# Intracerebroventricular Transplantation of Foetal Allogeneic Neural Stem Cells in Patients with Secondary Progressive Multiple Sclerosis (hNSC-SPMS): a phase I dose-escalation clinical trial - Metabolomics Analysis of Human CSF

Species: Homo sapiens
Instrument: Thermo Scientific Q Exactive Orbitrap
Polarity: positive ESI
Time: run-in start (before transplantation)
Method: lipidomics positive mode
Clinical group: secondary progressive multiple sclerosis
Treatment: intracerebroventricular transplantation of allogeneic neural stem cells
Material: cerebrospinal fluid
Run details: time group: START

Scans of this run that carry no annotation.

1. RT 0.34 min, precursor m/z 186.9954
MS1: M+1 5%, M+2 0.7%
strong (>30%): 104.9927

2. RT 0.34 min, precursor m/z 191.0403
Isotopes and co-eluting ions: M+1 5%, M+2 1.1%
strong (>30%): 191.0403
medium (5-30%): 173.0297
weak (<5%): 62.9827 125.8408 133.0327 149.0232 167.0559

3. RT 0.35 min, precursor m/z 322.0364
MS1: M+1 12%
strong (>30%): 158.0301
medium (5-30%): 104.9928 240.0332 299.0630
weak (<5%): 80.9485

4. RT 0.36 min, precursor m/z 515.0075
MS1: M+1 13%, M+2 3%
strong (>30%): 104.9927 186.9953 268.9984
medium (5-30%): 128.9537
weak (<5%): 292.9584

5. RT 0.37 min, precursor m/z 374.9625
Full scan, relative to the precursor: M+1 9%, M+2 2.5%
strong (>30%): 128.9536

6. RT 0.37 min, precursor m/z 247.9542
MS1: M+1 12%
strong (>30%): 82.9456 104.9929 105.9963
medium (5-30%): 52.0626 85.8692 88.9931 98.8966 225.0435 230.0794 234.8772

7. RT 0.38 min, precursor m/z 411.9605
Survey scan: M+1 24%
strong (>30%): 82.9456 104.9927
medium (5-30%): 81.9980 105.9960 149.0792 307.1387 376.8346

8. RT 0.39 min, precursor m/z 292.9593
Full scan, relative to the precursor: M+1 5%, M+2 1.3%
strong (>30%): 128.9536

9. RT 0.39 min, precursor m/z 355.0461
strong (>30%): 191.0403 191.0768
medium (5-30%): 62.9826 73.0477 91.0580 128.9534 148.0569 285.0098
weak (<5%): 80.0497 107.0293 227.2721

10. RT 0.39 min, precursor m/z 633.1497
strong (>30%): 104.9928 128.9536 186.9955 268.9982
medium (5-30%): 80.0146 80.9484 143.8225 154.8047 212.0252 244.9538 246.9515 263.1703 268.9152 633.1470

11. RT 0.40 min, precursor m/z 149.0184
strong (>30%): 62.9826
medium (5-30%): 59.7782 68.7898 80.4416 102.4133 128.5202

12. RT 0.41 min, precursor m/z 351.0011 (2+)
strong (>30%): 104.9927 128.9536 186.9954
weak (<5%): 268.9998

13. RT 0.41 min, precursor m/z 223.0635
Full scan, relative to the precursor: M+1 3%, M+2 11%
strong (>30%): 80.9485 82.9456 223.0635
medium (5-30%): 91.0579 104.9926 207.0318
weak (<5%): 73.0479 127.0379 133.0139 169.0351 209.0115

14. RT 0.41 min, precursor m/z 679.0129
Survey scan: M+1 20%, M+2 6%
strong (>30%): 104.9927 128.9536 186.9954 268.9982
medium (5-30%): 292.9605
weak (<5%): 78.9642 111.0352 360.9675 516.9993

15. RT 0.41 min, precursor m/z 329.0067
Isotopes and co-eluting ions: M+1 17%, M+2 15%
strong (>30%): 104.9927
medium (5-30%): 78.9564 82.9455 128.9535 186.9954 247.0032
weak (<5%): 208.8459

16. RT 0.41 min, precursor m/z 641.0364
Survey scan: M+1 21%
strong (>30%): 62.9826 104.9925 128.9539 144.9851 186.9952 226.9886 268.9976
medium (5-30%): 179.7976

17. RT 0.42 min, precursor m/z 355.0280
strong (>30%): 91.0581 191.0404 191.0766
medium (5-30%): 69.0785 128.9538 155.8293 182.0846 270.0935 285.0090

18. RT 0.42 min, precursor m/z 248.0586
strong (>30%): 82.9455 104.9928 225.0432
medium (5-30%): 51.0731 105.9960 114.0016 175.9043 227.0231

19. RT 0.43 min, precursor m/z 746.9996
strong (>30%): 122.0177 128.9538 211.9792 292.9604 704.4849

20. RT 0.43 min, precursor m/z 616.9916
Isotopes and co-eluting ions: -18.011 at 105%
strong (>30%): 91.0809 103.6335 104.9198 124.3760 128.9536 178.5687 221.5128

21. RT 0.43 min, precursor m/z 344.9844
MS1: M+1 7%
strong (>30%): 104.9927
medium (5-30%): 62.9825 126.9146 128.9534 173.1340 204.9944 262.9809
weak (<5%): 80.9229

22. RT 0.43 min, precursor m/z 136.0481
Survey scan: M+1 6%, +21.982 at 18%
strong (>30%): 91.0549 112.9489 136.0482

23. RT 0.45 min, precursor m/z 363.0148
strong (>30%): 104.9929 113.0304 201.1788 223.7453 268.3261 329.3017

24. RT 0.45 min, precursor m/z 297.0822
strong (>30%): 91.0581 283.0304
medium (5-30%): 62.9822 101.0850 186.8982

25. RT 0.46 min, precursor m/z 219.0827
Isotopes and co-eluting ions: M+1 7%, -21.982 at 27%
strong (>30%): 159.0509 177.0606 219.0833
medium (5-30%): 62.9827 95.0640 96.0396 104.9125 116.9860 134.9963

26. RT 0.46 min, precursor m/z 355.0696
strong (>30%): 91.0580 191.0402 191.0768 285.0098
medium (5-30%): 73.0476 128.9540 355.0715

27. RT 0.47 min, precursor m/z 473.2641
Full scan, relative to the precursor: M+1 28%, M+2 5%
strong (>30%): 59.0613

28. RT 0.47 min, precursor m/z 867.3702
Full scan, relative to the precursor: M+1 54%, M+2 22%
strong (>30%): 453.1672
medium (5-30%): 292.9580
weak (<5%): 98.0363 128.9539 317.8768 483.7657 558.4967

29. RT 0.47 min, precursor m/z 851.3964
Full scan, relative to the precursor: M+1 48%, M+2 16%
strong (>30%): 437.1933
weak (<5%): 765.5926

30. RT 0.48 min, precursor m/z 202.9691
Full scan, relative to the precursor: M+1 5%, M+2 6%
strong (>30%): 62.9827 119.0191 120.9664 137.0296
medium (5-30%): 60.0469 67.8916 73.1045 77.0123 157.8355 161.0661 179.0767

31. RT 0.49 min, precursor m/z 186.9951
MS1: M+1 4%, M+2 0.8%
strong (>30%): 104.9927

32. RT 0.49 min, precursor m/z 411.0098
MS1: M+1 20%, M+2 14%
strong (>30%): 104.9926 247.0040
medium (5-30%): 82.9455 90.1229 117.9505 186.9965 290.2665 396.0113

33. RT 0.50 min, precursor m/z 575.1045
strong (>30%): 104.9928 186.9948 247.0036
medium (5-30%): 56.9389 80.0000 128.9538 144.1781 210.9846 268.9982 326.1337 329.0074 506.7211

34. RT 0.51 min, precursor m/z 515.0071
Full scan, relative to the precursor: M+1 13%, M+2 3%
strong (>30%): 104.9927 186.9953 268.9984
medium (5-30%): 128.9535

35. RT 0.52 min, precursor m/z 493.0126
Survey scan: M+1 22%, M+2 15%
strong (>30%): 104.9927 247.0034
medium (5-30%): 128.9533 149.9029 186.9954 237.7564 318.0770 451.4810

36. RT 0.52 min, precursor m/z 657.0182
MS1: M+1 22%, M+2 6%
strong (>30%): 70.0337 104.9927 166.9854 187.1092 237.8153 247.0040

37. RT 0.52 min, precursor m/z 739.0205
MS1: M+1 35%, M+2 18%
strong (>30%): 104.9924 158.1249 246.9992 268.9983 609.2376

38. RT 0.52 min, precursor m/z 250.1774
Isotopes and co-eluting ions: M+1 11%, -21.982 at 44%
strong (>30%): 91.0702 121.1523 239.7640 250.1772

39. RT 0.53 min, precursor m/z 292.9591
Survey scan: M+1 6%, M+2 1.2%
strong (>30%): 128.9536

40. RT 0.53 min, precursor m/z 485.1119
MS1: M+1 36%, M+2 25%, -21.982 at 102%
strong (>30%): 485.1108
medium (5-30%): 60.9677 66.0012 143.8286

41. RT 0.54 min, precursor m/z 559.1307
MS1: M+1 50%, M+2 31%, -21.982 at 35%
strong (>30%): 62.9825 90.9513 104.9924 213.8828 226.9875 268.2004 285.9069 292.0320 559.1291

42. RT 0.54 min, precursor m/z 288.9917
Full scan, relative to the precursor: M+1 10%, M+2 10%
strong (>30%): 64.9782 104.9926 206.9888
medium (5-30%): 62.0026 72.9086 148.8399 221.8067

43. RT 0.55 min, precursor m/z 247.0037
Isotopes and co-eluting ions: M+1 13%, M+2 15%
strong (>30%): 104.9927
medium (5-30%): 82.9454
weak (<5%): 124.0875 141.9617 181.9921

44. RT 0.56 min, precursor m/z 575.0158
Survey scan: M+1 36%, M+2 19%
strong (>30%): 104.9930 247.0032
medium (5-30%): 68.0232 94.1200 103.1003 128.9534 329.0063 344.9960 402.4781 405.9526

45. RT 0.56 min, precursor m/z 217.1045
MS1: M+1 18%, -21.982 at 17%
strong (>30%): 217.1046
medium (5-30%): 73.0342 88.9168 90.8636 156.0522 159.9239 206.1349

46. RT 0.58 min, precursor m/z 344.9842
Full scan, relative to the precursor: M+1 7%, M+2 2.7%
strong (>30%): 104.9927
medium (5-30%): 154.8110 179.0554 228.9015 236.9229 262.9810

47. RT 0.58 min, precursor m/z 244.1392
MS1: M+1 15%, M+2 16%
strong (>30%): 119.0191 137.0296 142.0349 160.0458 161.0657 179.0762
medium (5-30%): 101.0091 124.0251 161.0399
weak (<5%): 50.9135 87.0807 105.9970 134.1731

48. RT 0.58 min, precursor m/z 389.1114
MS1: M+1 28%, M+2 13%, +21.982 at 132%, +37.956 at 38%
strong (>30%): 55.0063 59.9599 60.9574 71.1049 83.1005 104.9928 197.8838 223.0634 370.6555

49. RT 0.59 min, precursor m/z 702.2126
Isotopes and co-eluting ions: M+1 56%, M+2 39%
strong (>30%): 71.9079 81.0380 406.2825 422.2943 433.8521 473.6845 500.2913

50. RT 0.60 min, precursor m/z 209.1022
strong (>30%): 135.0804 167.0555
medium (5-30%): 111.9061 132.0280 149.0231 162.8893 170.0850 206.1143

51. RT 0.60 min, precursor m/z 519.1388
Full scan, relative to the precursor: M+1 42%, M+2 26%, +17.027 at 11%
strong (>30%): 70.9058 299.0632 399.3878 431.7931 437.1934

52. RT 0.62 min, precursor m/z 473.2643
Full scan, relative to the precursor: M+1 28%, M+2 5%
strong (>30%): 59.0613

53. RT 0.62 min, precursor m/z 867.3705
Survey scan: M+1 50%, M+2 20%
strong (>30%): 68.8950 332.8911 354.0091 453.1644 513.6052 714.1282 797.3717

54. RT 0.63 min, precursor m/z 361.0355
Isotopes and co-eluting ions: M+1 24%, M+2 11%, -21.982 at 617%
strong (>30%): 105.9033 239.9350 249.7796 269.0078 320.0146

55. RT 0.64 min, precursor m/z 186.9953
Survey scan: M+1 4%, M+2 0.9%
strong (>30%): 104.9927

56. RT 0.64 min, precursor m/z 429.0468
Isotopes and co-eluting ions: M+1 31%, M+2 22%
strong (>30%): 59.3592 69.7950 71.2066 73.3158 92.1549 107.1364 125.5090 194.6109 205.3167 263.8995 359.0285

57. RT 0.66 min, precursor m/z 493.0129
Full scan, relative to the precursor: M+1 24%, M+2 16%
strong (>30%): 104.9927 247.0040
medium (5-30%): 73.0597 102.8996 186.9957 213.7844 461.8928

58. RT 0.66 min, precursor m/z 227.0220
strong (>30%): 62.9826
medium (5-30%): 67.0045 102.0763 108.8700 121.0167 139.0268 144.0320 144.9849 162.0430 163.0628 181.0737 227.0213

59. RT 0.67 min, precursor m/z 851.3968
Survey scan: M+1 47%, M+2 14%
strong (>30%): 437.1924
medium (5-30%): 85.0875 103.0402 264.2746

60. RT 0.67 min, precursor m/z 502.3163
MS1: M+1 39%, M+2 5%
strong (>30%): 88.1128
medium (5-30%): 53.4437 55.7966 58.6080 64.4641 77.5431 95.4591 110.2593 174.6923 266.4879 267.1820 347.6356

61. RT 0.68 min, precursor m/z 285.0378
strong (>30%): 62.9826 120.9667 225.0427 225.0620 227.0215 227.0412
medium (5-30%): 80.9309 137.0009 148.9993 203.8428 285.0376

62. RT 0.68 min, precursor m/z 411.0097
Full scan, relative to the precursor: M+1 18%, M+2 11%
strong (>30%): 104.9927 247.0038
medium (5-30%): 352.3768

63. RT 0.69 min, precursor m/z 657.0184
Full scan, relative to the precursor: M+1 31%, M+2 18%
strong (>30%): 101.1406 336.7009 347.0715 387.4391

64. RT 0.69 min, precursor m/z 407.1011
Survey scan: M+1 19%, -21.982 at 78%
strong (>30%): 55.3308 55.5616 55.9707 79.6566 81.0594 87.7879 94.8027 304.7837

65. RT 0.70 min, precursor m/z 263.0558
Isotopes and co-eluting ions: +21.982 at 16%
strong (>30%): 104.9926 119.0191 137.0294 161.0656 179.0763 263.0559
medium (5-30%): 51.0561 131.9205 158.8476 184.7923

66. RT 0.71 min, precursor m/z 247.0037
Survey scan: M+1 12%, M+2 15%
strong (>30%): 104.9927
weak (<5%): 82.9453 119.9781 124.0872

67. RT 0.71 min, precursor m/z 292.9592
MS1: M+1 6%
strong (>30%): 128.9535
medium (5-30%): 127.1286 236.1643
weak (<5%): 51.0121 194.8020 215.8093 247.0730 270.1484

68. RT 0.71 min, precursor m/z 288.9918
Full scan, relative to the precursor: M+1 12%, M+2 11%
strong (>30%): 64.9781 104.9928 247.0119
medium (5-30%): 65.4911 72.3079

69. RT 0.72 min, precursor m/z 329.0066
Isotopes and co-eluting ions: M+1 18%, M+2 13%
strong (>30%): 104.9928
medium (5-30%): 227.0221 247.0041
weak (<5%): 58.9649 252.7782

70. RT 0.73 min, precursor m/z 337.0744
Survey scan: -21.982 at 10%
strong (>30%): 337.0746
weak (<5%): 54.0765 61.8905 120.9942 175.0359

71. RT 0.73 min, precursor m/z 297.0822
strong (>30%): 283.0302
medium (5-30%): 73.0475 91.0579 225.0432 265.0210 266.9993 281.0507
weak (<5%): 70.9904 106.1029

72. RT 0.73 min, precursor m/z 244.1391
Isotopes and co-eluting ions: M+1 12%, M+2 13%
strong (>30%): 119.0192 137.0296 142.0350 160.0453 161.0658 179.0763
medium (5-30%): 101.0090 179.0527 184.0825
weak (<5%): 59.9632 108.0009 124.0234 143.0563 242.1677

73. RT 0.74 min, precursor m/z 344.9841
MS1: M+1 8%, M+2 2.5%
strong (>30%): 104.9927
medium (5-30%): 132.0515 239.2754 261.0298 262.9819

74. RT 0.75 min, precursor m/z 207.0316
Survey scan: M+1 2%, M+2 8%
strong (>30%): 56.0553 65.0114 83.8651 92.0487 142.0349 143.0360 161.0465

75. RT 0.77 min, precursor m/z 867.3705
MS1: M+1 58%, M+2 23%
strong (>30%): 453.1671
medium (5-30%): 223.2111 293.0817 367.0552 387.0038 447.3315 599.8793 654.9375

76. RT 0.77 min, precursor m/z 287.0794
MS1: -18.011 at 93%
strong (>30%): 227.0221 227.0412 229.0013
medium (5-30%): 62.9825 150.9008 155.8818 204.9941 229.0208 247.0121

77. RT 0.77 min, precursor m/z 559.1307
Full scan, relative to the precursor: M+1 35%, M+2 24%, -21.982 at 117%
strong (>30%): 62.8511 64.2353 95.8194 98.6895 115.5622 135.4933 169.2397 215.4103 248.7307 355.6990 559.1293

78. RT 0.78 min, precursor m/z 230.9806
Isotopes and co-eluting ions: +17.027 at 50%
strong (>30%): 62.2429 65.9932 70.2539 95.0264 118.2508 225.8582

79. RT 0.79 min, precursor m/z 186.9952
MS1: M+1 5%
strong (>30%): 104.9927
weak (<5%): 145.0972

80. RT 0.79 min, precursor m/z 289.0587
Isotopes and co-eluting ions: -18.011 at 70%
strong (>30%): 64.9782 104.9929 229.0001 247.0111
medium (5-30%): 174.1908 177.8139 204.0533 271.1196 271.2536

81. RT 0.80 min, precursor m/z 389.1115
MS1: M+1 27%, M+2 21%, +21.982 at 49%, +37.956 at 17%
strong (>30%): 81.0387 104.9927 206.0890 214.2217 322.1617 329.3034

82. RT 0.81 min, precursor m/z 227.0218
strong (>30%): 62.9826 121.0168 139.0270 144.0326 162.0427 163.0638
medium (5-30%): 63.9566 161.0462 181.0742 227.0215

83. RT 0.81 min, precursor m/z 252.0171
strong (>30%): 84.0874 171.0872 229.0007 247.0113

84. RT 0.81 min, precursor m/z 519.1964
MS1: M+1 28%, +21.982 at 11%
strong (>30%): 437.1921
medium (5-30%): 53.0344 65.0202 67.9047 91.0585 147.8758 167.0546 261.8183 277.6971 299.0610 299.7773

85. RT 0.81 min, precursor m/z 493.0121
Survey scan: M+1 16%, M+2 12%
strong (>30%): 104.9928 166.8515 247.0044 291.1290 383.2274

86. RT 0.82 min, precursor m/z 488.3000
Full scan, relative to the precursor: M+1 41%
strong (>30%): 74.0972 119.0861 245.8721 455.0341
medium (5-30%): 115.1547

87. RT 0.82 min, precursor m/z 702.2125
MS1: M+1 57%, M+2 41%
strong (>30%): 162.0923 169.1571 412.9839 582.9146

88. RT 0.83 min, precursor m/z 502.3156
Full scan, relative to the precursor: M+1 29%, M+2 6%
strong (>30%): 88.1127
weak (<5%): 57.9418 89.9920 95.9423 116.9865 499.5322

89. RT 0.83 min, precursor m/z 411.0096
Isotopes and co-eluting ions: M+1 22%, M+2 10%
strong (>30%): 104.9928 247.0048
medium (5-30%): 68.0416 74.0810 107.9207 124.8581 125.0678

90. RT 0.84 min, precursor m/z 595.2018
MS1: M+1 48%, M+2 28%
strong (>30%): 59.0612 66.9262 102.9206 112.8835 127.8334

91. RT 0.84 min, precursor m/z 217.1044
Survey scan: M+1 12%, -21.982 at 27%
strong (>30%): 217.1053
medium (5-30%): 50.6718 69.5737 71.6928 75.5732 75.7387 141.4903 184.8954
